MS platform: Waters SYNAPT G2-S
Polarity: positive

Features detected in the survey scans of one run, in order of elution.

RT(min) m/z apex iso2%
1.11 616.257 2.6e3 -
1.11 259.130 1.1e3 -
1.11 110.035 1.1e3 -
1.11 142.050 6.6e2 -
1.13 168.065 4.4e3 -
1.13 158.081 4.1e3 -
1.13 108.044 3.8e3 -
1.13 422.196 2.9e3 -
1.13 122.024 1.5e3 -
1.13 456.711 1.2e3 -
1.13 508.735 1.0e3 -
1.13 347.093 8.7e2 -
1.13 101.059 7.7e2 -
1.15 195.077 5.8e3 -
1.15 114.066 3.7e3 -
1.15 343.161 3.0e3 -
1.15 244.129 1.7e3 -
1.15 492.253 1.1e3 -
1.15 146.081 8.0e2 -
1.15 257.149 5.6e2 -
1.15 239.104 4.9e2 -
1.15 514.082 4.8e2 -
1.16 230.114 4.6e3 -
1.16 210.076 2.8e3 -
1.16 143.082 2.3e3 -
1.16 222.079 2.3e3 -
1.16 208.099 2.1e3 -
1.16 283.140 1.5e3 -
1.16 251.103 1.2e3 -
1.16 164.036 6.6e2 -
1.16 176.129 5.9e2 -
1.16 263.105 5.8e2 -
1.16 138.020 5.5e2 -
1.16 401.108 5.1e2 -
1.16 300.146 4.6e2 -
1.18 145.049 7.7e3 -
1.18 148.039 6.7e3 -
1.18 359.037 6.7e3 -
1.18 167.032 2.2e3 -
1.18 198.124 1.9e3 -
1.18 375.114 1.5e3 -
1.18 131.003 1.4e3 -
1.18 243.072 1.3e3 -
1.18 345.039 1.1e3 -
1.18 224.129 1.1e3 -
1.18 316.138 1.0e3 -
1.18 321.080 6.5e2 -
1.18 273.094 6.0e2 -
1.18 106.992 5.9e2 -
1.18 167.119 5.2e2 -
1.18 365.044 4.7e2 -
1.18 273.109 4.4e2 -
1.18 273.055 3.9e2 -
1.20 157.097 7.8e3 -
1.20 160.097 7.1e3 -
1.20 199.108 7.0e3 -
1.20 200.103 6.4e3 -
1.20 255.074 6.3e3 -
1.20 258.134 5.7e3 -
1.20 382.150 4.1e3 -
1.20 230.139 4.0e3 -
1.20 193.099 2.7e3 -
1.20 146.060 2.6e3 -
1.20 302.067 1.6e3 -
1.20 453.080 1.6e3 -
1.20 171.113 1.4e3 -
1.20 130.008 1.4e3 -
1.20 432.149 1.3e3 -
1.20 204.123 1.0e3 -
1.20 139.087 8.4e2 -
1.20 438.107 7.6e2 -
1.20 316.103 7.4e2 -
1.20 318.042 6.6e2 -
1.20 129.014 4.1e2 -
1.20 243.134 3.9e2 -
1.21 182.080 4.7e3 -
1.21 215.139 4.4e3 -
1.21 399.126 4.4e3 -
1.21 313.151 3.7e3 -
1.21 294.155 2.7e3 -
1.21 137.060 2.7e3 -
1.21 166.086 2.1e3 -
1.21 242.114 2.0e3 -
1.21 346.113 2.0e3 -
1.21 260.196 1.4e3 -
1.21 347.156 1.4e3 -
1.21 154.050 1.3e3 -
1.21 253.082 1.3e3 -
1.21 295.163 1.3e3 -
1.21 501.231 1.1e3 -
1.21 145.030 9.7e2 -
1.21 230.075 8.2e2 -
1.21 202.118 6.8e2 -
1.21 204.950 5.7e2 -
1.23 198.075 6.9e3 -
1.23 170.045 4.3e3 -
1.23 152.057 2.2e3 -
1.23 156.113 2.1e3 -
1.23 342.082 2.1e3 -
1.23 240.086 1.6e3 -
1.23 449.229 1.4e3 -
1.23 116.976 1.3e3 -
1.23 218.103 1.2e3 -
1.23 103.008 1.1e3 -
1.23 198.089 1.1e3 -
1.23 483.121 1.0e3 -
1.23 158.003 9.0e2 -
1.23 327.165 8.6e2 -
1.23 284.125 7.7e2 -
1.23 225.086 6.2e2 -
1.23 278.151 6.0e2 -
1.23 287.068 4.4e2 -
1.25 184.108 7.0e3 -
1.25 265.085 5.8e3 -
1.25 243.044 5.2e3 -
1.25 343.161 4.9e3 -
1.25 307.059 4.4e3 -
1.25 353.084 3.2e3 -
1.25 100.076 2.2e3 -
1.25 186.021 1.7e3 -
1.25 219.080 1.7e3 -
1.25 243.079 1.5e3 -
1.25 225.037 9.3e2 -
1.25 422.250 6.4e2 -
1.25 222.961 4.9e2 -
1.25 217.070 4.5e2 -
1.27 122.025 7.9e3 -
1.27 192.033 7.2e3 -
1.27 128.071 6.6e3 -
1.27 173.092 5.5e3 -
1.27 127.087 4.3e3 -
1.27 301.139 4.2e3 -
1.27 230.114 4.2e3 -
1.27 237.124 3.8e3 -
1.27 169.061 3.8e3 -
1.27 240.036 2.7e3 -
1.27 204.086 2.4e3 -
1.27 313.053 1.9e3 -
1.27 137.045 1.5e3 -
1.27 341.047 1.3e3 -
1.27 240.124 1.1e3 -
1.27 302.139 8.8e2 -
1.28 315.064 7.2e3 -
1.28 144.066 6.7e3 -
1.28 333.113 4.2e3 -
1.28 259.136 3.4e3 -
1.28 149.071 2.9e3 -
1.28 600.261 2.8e3 -
1.28 265.155 2.7e3 -
1.28 354.074 1.6e3 -
1.28 259.075 1.4e3 -
1.28 156.066 1.3e3 -
1.28 166.098 1.2e3 -
1.28 302.134 5.9e2 -
1.30 162.022 4.9e3 -
1.30 456.207 4.7e3 -
1.30 168.065 2.6e3 -
1.30 414.198 2.2e3 -
1.30 262.017 1.7e3 -
1.30 288.202 1.6e3 -
1.30 168.102 1.0e3 -
1.30 243.098 7.9e2 -
1.30 388.205 6.3e2 -
1.32 175.018 4.8e3 -
1.32 203.013 4.3e3 -
1.32 226.069 3.6e3 -
1.32 327.118 1.8e3 -
1.32 339.068 1.6e3 -
1.32 315.167 1.0e3 -
1.32 124.040 9.1e2 -
1.33 289.049 7.4e3 -
1.33 195.077 7.2e3 -
1.33 338.087 7.0e3 -
1.33 271.039 4.6e3 -
1.33 393.137 4.6e3 -
1.33 134.060 3.2e3 -
1.33 160.096 2.9e3 -
1.33 289.088 2.8e3 -
1.33 228.086 2.7e3 -
1.33 362.148 1.9e3 -
1.33 373.160 9.5e2 -
1.33 224.053 8.8e2 -
1.33 114.055 8.6e2 -
1.33 246.134 8.4e2 -
1.33 217.064 7.8e2 -
1.35 226.119 7.6e3 -
1.35 265.085 5.9e3 -
1.35 296.160 5.8e3 -
1.35 160.076 5.6e3 -
1.35 485.235 5.4e3 -
1.35 233.114 3.9e3 -
1.35 322.107 3.9e3 -
1.35 187.108 3.8e3 -
1.35 220.063 3.7e3 -
1.35 527.246 3.1e3 -
1.35 341.084 3.0e3 -
1.35 357.177 3.0e3 -
1.35 147.044 2.7e3 -
1.35 293.114 2.6e3 -
1.35 241.081 2.1e3 -
